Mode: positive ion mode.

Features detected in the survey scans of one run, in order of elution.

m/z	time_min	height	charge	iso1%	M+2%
370.356	10.50	7.7e3	-	-	-
280.099	10.50	6.4e3	-	-	-
167.995	10.50	5.0e3	-	-	-
111.091	10.51	1.6e4	-	-	-
150.102	10.51	6.8e3	-	-	-
724.564	10.53	5.6e3	1	44	-
97.076	10.53	7.3e3	1	15	-
663.494	10.54	6.1e3	-	-	-
437.193	10.57	8.9e3	1	25	-
185.114	10.57	8.0e3	-	-	-
338.341	10.58	4.3e3	-	-	-
405.261	10.58	5.1e4	-	-	-
147.103	10.58	3.5e4	-	-	-
106.059	10.58	2.1e4	1	7	-
361.235	10.58	2.0e4	-	-	-
359.239	10.58	1.5e4	1	15	-
121.966	10.58	1.2e4	-	-	-
149.931	10.58	1.2e4	-	-	-
229.142	10.58	1.1e4	-	-	-
326.876	10.58	7.8e3	-	-	-
254.138	10.58	6.4e3	-	-	-
301.075	10.58	6.1e3	-	-	-
447.904	10.58	5.9e3	-	-	-
441.296	10.58	5.5e3	-	-	-
204.122	10.58	5.0e3	-	-	-
879.738	10.58	4.9e3	1	61	40
100.112	10.58	4.3e3	-	-	-
425.212	10.58	4.1e3	1	25	-
316.930	10.58	3.8e3	-	-	-
625.391	10.59	4.2e4	1	28	5
118.121	10.59	3.0e4	-	-	-
125.085	10.59	2.6e4	-	-	-
165.112	10.59	2.6e4	-	-	-
669.417	10.59	2.1e4	1	31	-
217.104	10.59	1.6e4	-	-	-
166.106	10.59	1.4e4	-	-	-
532.384	10.59	1.1e4	-	-	-
236.070	10.59	1.0e4	-	-	-
713.443	10.59	8.7e3	1	40	-
421.206	10.59	6.1e3	-	-	-
162.102	10.59	5.3e3	-	-	-
177.112	10.59	4.9e3	-	-	-
191.128	10.59	4.7e3	-	-	-
561.411	10.59	3.9e3	-	-	-
261.130	10.59	5.0e4	-	-	-
828.549	10.59	2.4e4	-	-	-
576.409	10.59	1.2e4	-	-	-
148.087	10.59	1.2e4	-	-	-
163.097	10.59	1.2e4	-	-	-
231.138	10.59	1.1e4	-	-	-
620.435	10.59	1.1e4	-	-	-
189.114	10.59	9.8e3	-	-	-
110.071	10.59	9.5e3	-	-	-
206.139	10.59	8.6e3	-	-	-
213.113	10.59	6.2e3	-	-	-
207.123	10.59	5.5e3	-	-	-
432.277	10.59	5.2e3	-	-	-
271.164	10.59	4.7e3	-	-	-
190.107	10.59	4.7e3	-	-	-
708.489	10.59	4.3e3	-	-	-
175.097	10.59	3.8e3	-	-	-
832.581	10.60	4.9e4	1	28	-
305.158	10.60	4.7e4	1	11	-
794.595	10.60	4.1e4	-	-	-
723.493	10.60	2.5e4	-	-	-
818.601	10.60	2.2e4	1	46	-
432.167	10.60	2.1e4	-	-	-
860.605	10.60	2.1e4	1	41	-
393.209	10.60	2.1e4	-	-	-
749.510	10.60	1.5e4	-	-	-
740.562	10.60	1.5e4	-	-	-
964.534	10.60	1.1e4	-	-	-
820.612	10.60	1.0e4	-	-	-
896.542	10.60	1.0e4	-	-	-
306.892	10.60	7.6e3	-	-	-
827.560	10.60	3.8e3	-	-	-
806.569	10.60	4.8e4	1	35	-
344.874	10.60	4.6e4	-	-	-
198.940	10.60	3.0e4	-	-	-
779.557	10.60	3.0e4	2	78	-
474.831	10.60	2.9e4	-	-	-
494.809	10.60	2.6e4	-	-	-
754.537	10.60	2.5e4	1	34	-
870.548	10.60	2.1e4	-	-	-
724.513	10.60	1.9e4	-	-	-
309.087	10.60	1.8e4	-	-	-
776.548	10.60	1.6e4	-	-	-
830.558	10.60	1.4e4	-	-	-
845.536	10.60	1.3e4	-	-	-
328.898	10.60	1.2e4	-	-	-
502.292	10.60	1.1e4	1	28	-
362.883	10.60	1.0e4	-	-	-
216.950	10.60	1.0e4	-	-	-
837.605	10.60	1.0e4	-	-	-
218.908	10.60	9.8e3	-	-	-
785.070	10.60	6.6e3	-	-	-
765.068	10.60	5.4e3	-	-	-
729.580	10.60	5.1e3	-	-	-
878.692	10.60	5.0e3	-	-	-
814.634	10.61	4.6e4	-	-	-
770.607	10.61	4.2e4	1	43	-
232.927	10.61	4.0e4	-	-	-
386.761	10.61	3.8e4	1	13	-
371.264	10.61	3.8e4	2	48	-
718.576	10.61	3.7e4	1	35	60
391.774	10.61	3.6e4	-	-	-
464.749	10.61	3.5e4	2	42	-
603.535	10.61	3.2e4	1	37	-
732.589	10.61	2.9e4	-	-	-
395.757	10.61	2.7e4	2	51	-
184.073	10.61	2.6e4	-	-	-
815.692	10.61	2.5e4	1	38	-
838.626	10.61	2.4e4	1	28	-
372.272	10.61	2.4e4	-	-	-
700.526	10.61	2.3e4	1	39	-
793.067	10.61	2.3e4	1	43	-
392.776	10.61	2.2e4	-	-	-
750.534	10.61	2.0e4	1	48	-
477.756	10.61	2.0e4	-	-	-
404.785	10.61	1.9e4	2	52	-
321.208	10.61	1.8e4	-	-	-
426.319	10.61	1.8e4	-	-	-
405.788	10.61	1.6e4	2	45	-
822.633	10.61	1.6e4	1	47	-
319.192	10.61	1.6e4	-	-	-
362.236	10.61	1.6e4	-	-	-
425.786	10.61	1.5e4	-	-	-
717.588	10.61	1.4e4	-	-	-
702.539	10.61	1.3e4	-	-	-
336.221	10.61	1.3e4	-	-	-
408.771	10.61	1.2e4	2	42	-
331.843	10.61	1.1e4	-	-	-
490.812	10.61	1.1e4	-	-	-
360.847	10.61	1.1e4	-	-	-
806.071	10.61	1.1e4	-	-	-
461.802	10.61	1.0e4	-	-	-
778.552	10.61	9.8e3	-	-	-
424.778	10.61	9.6e3	-	-	-
425.311	10.61	8.8e3	-	-	-
398.763	10.61	8.6e3	-	-	-
548.407	10.61	8.3e3	-	-	-
223.987	10.61	8.3e3	-	-	-
804.555	10.61	7.6e3	-	-	-
229.893	10.61	7.3e3	-	-	-
291.888	10.61	7.3e3	-	-	-
369.741	10.61	6.9e3	-	-	-
385.775	10.61	6.9e3	-	-	-
776.042	10.61	6.6e3	-	-	-
456.759	10.61	6.6e3	-	-	-
529.728	10.61	6.2e3	-	-	-
346.258	10.61	6.2e3	-	-	-
802.673	10.61	6.0e3	-	-	-
730.579	10.61	5.9e3	-	-	-
364.260	10.61	5.9e3	-	-	-
370.745	10.61	5.9e3	-	-	-
293.894	10.61	5.7e3	-	-	-
611.537	10.61	5.7e3	-	-	-
738.526	10.61	5.4e3	-	-	-
451.740	10.61	5.3e3	-	-	-
848.650	10.61	5.1e3	-	-	-
401.870	10.61	4.8e3	-	-	-
316.912	10.61	4.4e3	-	-	-
394.746	10.61	4.3e3	-	-	-
476.307	10.61	4.2e3	-	-	-
98.961	10.61	5.2e4	-	-	-
731.601	10.61	3.0e4	-	-	-
627.535	10.61	2.9e4	1	39	21
100.956	10.61	2.1e4	-	-	-
403.753	10.61	2.0e4	2	39	-
242.913	10.61	1.6e4	-	-	-
143.981	10.61	1.5e4	-	-	-
577.518	10.61	1.5e4	1	42	-
605.549	10.61	1.3e4	1	38	-
385.279	10.61	1.1e4	-	-	-
142.983	10.61	1.0e4	-	-	-
485.742	10.61	8.8e3	-	-	-
339.287	10.61	7.1e3	-	-	-
601.516	10.61	6.9e3	-	-	-
361.274	10.61	6.5e3	-	-	-
575.504	10.61	6.3e3	-	-	-
173.929	10.61	6.1e3	-	-	-
286.892	10.61	5.8e3	-	-	-
625.513	10.61	5.6e3	-	-	-
381.744	10.61	5.3e3	-	-	-
462.819	10.61	4.6e3	-	-	-
327.205	10.61	4.5e3	-	-	-
599.502	10.61	4.4e3	-	-	-
228.895	10.61	4.1e3	-	-	-
287.888	10.62	3.9e4	-	-	-
407.757	10.62	2.3e4	2	47	-
347.817	10.62	1.9e4	-	-	-
248.900	10.62	1.9e4	-	-	-
124.956	10.62	1.6e4	-	-	-
420.764	10.62	1.3e4	2	55	-
472.733	10.62	1.1e4	2	63	-
167.985	10.62	1.0e4	-	-	-
299.886	10.62	9.3e3	-	-	-
335.168	10.62	4.7e3	-	-	-
463.257	10.62	4.6e3	-	-	-
165.986	10.62	3.5e4	-	-	-
163.989	10.62	3.4e4	-	-	-
369.350	10.62	1.7e4	-	-	-
135.992	10.62	6.2e3	-	-	-
155.974	10.62	5.7e3	-	-	-
90.507	10.63	2.5e4	-	-	-
91.504	10.63	1.1e4	-	-	-
955.435	10.63	4.6e3	-	-	-
117.957	10.63	3.9e3	-	-	-
241.884	10.63	3.0e4	-	-	-
126.970	10.63	1.2e4	-	-	-
133.928	10.63	1.1e4	-	-	-
261.888	10.63	1.0e4	-	-	-
99.512	10.63	8.4e3	-	-	-
108.961	10.63	6.1e3	-	-	-
943.406	10.63	5.4e3	-	-	-
279.859	10.63	4.8e3	-	-	-
296.861	10.63	4.3e3	-	-	-
189.111	10.63	4.0e3	-	-	-
213.888	10.63	4.0e3	-	-	-
230.141	10.64	4.2e4	-	-	-
131.928	10.64	3.2e4	-	-	-
174.954	10.64	2.7e4	-	-	-
111.983	10.64	2.1e4	-	-	-
98.512	10.64	1.1e4	-	-	-
127.966	10.64	7.9e3	-	-	-
186.956	10.64	7.8e3	-	-	-
277.856	10.64	7.0e3	-	-	-
149.081	10.64	6.0e3	-	-	-
238.943	10.64	5.8e3	-	-	-
243.922	10.64	5.3e3	-	-	-
197.916	10.64	4.9e3	-	-	-
245.914	10.64	4.5e3	-	-	-
184.985	10.64	4.3e3	-	-	-
201.975	10.64	4.1e3	-	-	-
142.976	10.64	2.9e4	-	-	-
81.521	10.64	2.6e4	-	-	-
258.887	10.64	1.9e4	-	-	-
225.911	10.64	1.5e4	-	-	-
112.977	10.64	1.5e4	-	-	-
184.002	10.64	1.3e4	-	-	-
68.993	10.64	1.2e4	-	-	-
61.008	10.64	7.7e3	-	-	-
90.008	10.64	4.9e3	-	-	-
294.862	10.64	3.9e3	-	-	-
169.977	10.65	4.1e4	1	7	-
125.082	10.65	1.0e4	-	-	-
136.462	10.65	4.5e3	-	-	-
278.894	10.66	1.0e4	-	-	-
280.887	10.66	4.1e3	-	-	-
154.003	10.66	4.4e3	-	-	-
276.895	10.67	1.4e4	-	-	-
149.955	10.67	5.8e3	-	-	-
118.064	10.67	1.1e4	-	-	-
123.040	10.68	1.5e4	-	-	-
176.971	10.68	1.4e4	-	-	-
392.815	10.68	1.2e4	1	14	-
236.939	10.68	6.8e3	-	-	-
112.956	10.69	1.6e4	-	-	-
82.015	10.69	5.1e3	-	-	-
372.867	10.70	4.2e3	1	28	-
219.899	10.70	2.8e4	-	-	-
260.925	10.70	2.5e4	-	-	-
272.933	10.70	7.8e3	-	-	-
297.875	10.70	7.5e3	-	-	-
244.946	10.70	5.8e3	-	-	-
167.013	10.71	2.3e4	-	-	-
208.942	10.71	1.9e4	1	12	8
148.976	10.71	6.3e3	-	-	-
237.907	10.71	6.0e3	-	-	-
282.907	10.71	4.4e3	-	-	-
191.940	10.71	4.0e3	-	-	-
171.992	10.72	2.3e4	-	-	-
279.092	10.72	6.4e3	-	-	-
231.904	10.72	4.9e3	-	-	-
226.955	10.72	3.9e3	-	-	-
131.971	10.73	6.5e3	-	-	-
273.955	10.73	9.7e3	-	-	-
302.925	10.78	5.6e3	-	-	-
177.949	10.81	6.2e3	-	-	-
218.974	10.84	7.8e3	-	-	-
288.916	10.84	4.3e3	-	-	-
318.899	10.85	6.3e3	-	-	-
261.895	10.86	4.6e3	-	-	-
260.922	10.87	8.2e3	-	-	-
259.892	10.88	9.8e3	-	-	-
155.990	10.89	5.6e3	-	-	-
259.895	10.90	9.9e3	-	-	-
307.904	10.90	4.1e3	-	-	-
260.925	10.94	6.2e3	-	-	-
334.871	10.94	4.9e3	-	-	-
234.946	10.95	4.3e3	-	-	-
260.922	10.97	6.1e3	-	-	-
152.994	10.98	4.4e3	-	-	-
305.898	10.99	5.5e3	-	-	-
347.815	10.99	4.7e3	-	-	-
215.925	11.00	3.4e4	-	-	-
242.883	11.00	3.3e4	-	-	-
88.954	11.00	1.9e4	-	-	-
280.098	11.00	5.6e3	-	-	-
100.110	11.00	5.3e3	-	-	-
182.985	11.01	3.9e4	-	-	-
200.995	11.01	2.4e4	-	-	-
336.910	11.01	5.5e3	-	-	-
260.925	11.01	5.2e3	-	-	-
142.963	11.02	7.8e3	-	-	-
177.951	11.03	5.9e3	-	-	-
347.819	11.04	4.1e3	-	-	-
236.073	11.06	1.5e4	-	-	-
142.963	11.06	7.6e3	-	-	-
255.000	11.08	4.3e3	-	-	-
305.900	11.10	8.0e3	-	-	-
236.939	11.10	5.3e3	-	-	-
278.935	11.10	4.0e3	-	-	-
177.951	11.12	5.9e3	-	-	-
195.958	11.13	5.9e3	-	-	-
219.896	11.14	4.1e3	-	-	-
195.962	11.16	5.6e3	-	-	-
290.941	11.16	4.6e3	-	-	-
155.976	11.16	4.2e3	-	-	-
236.939	11.17	4.8e3	-	-	-
142.969	11.18	6.6e3	-	-	-
290.941	11.22	5.0e3	-	-	-
259.895	11.24	4.2e3	-	-	-
111.968	11.25	4.6e3	-	-	-
260.922	11.25	4.2e3	-	-	-
279.907	11.26	5.1e3	-	-	-
236.073	11.29	2.4e4	-	-	-
219.005	11.29	6.4e3	-	-	-
290.944	11.29	5.9e3	-	-	-
255.945	11.35	8.9e3	-	-	-
254.997	11.36	5.1e3	-	-	-
306.927	11.37	3.9e3	-	-	-
155.975	11.41	4.0e3	-	-	-
290.941	11.43	6.7e3	-	-	-
273.951	11.46	2.4e4	-	-	-
273.955	11.47	2.3e4	1	17	-
254.997	11.47	4.8e3	-	-	-
215.923	11.50	3.2e4	-	-	-
88.954	11.50	2.1e4	-	-	-
77.039	11.50	1.2e4	-	-	-
350.837	11.50	9.1e3	-	-	-
100.113	11.50	7.4e3	-	-	-
231.907	11.50	7.0e3	-	-	-
368.849	11.50	6.6e3	-	-	-
280.096	11.50	6.3e3	-	-	-
491.833	11.50	6.3e3	-	-	-
188.917	11.50	6.1e3	-	-	-
158.027	11.53	2.3e4	-	-	-
232.930	11.57	5.2e3	-	-	-
273.951	11.58	2.5e4	-	-	-
130.016	11.65	4.1e3	-	-	-
255.000	11.70	4.4e3	-	-	-
274.965	11.70	4.1e3	-	-	-
236.073	11.76	2.9e4	-	-	-
255.000	11.80	4.5e3	-	-	-
254.997	11.82	4.5e3	-	-	-
273.951	11.86	2.5e4	-	-	-
255.945	11.90	8.1e3	-	-	-
274.965	11.97	4.3e3	-	-	-
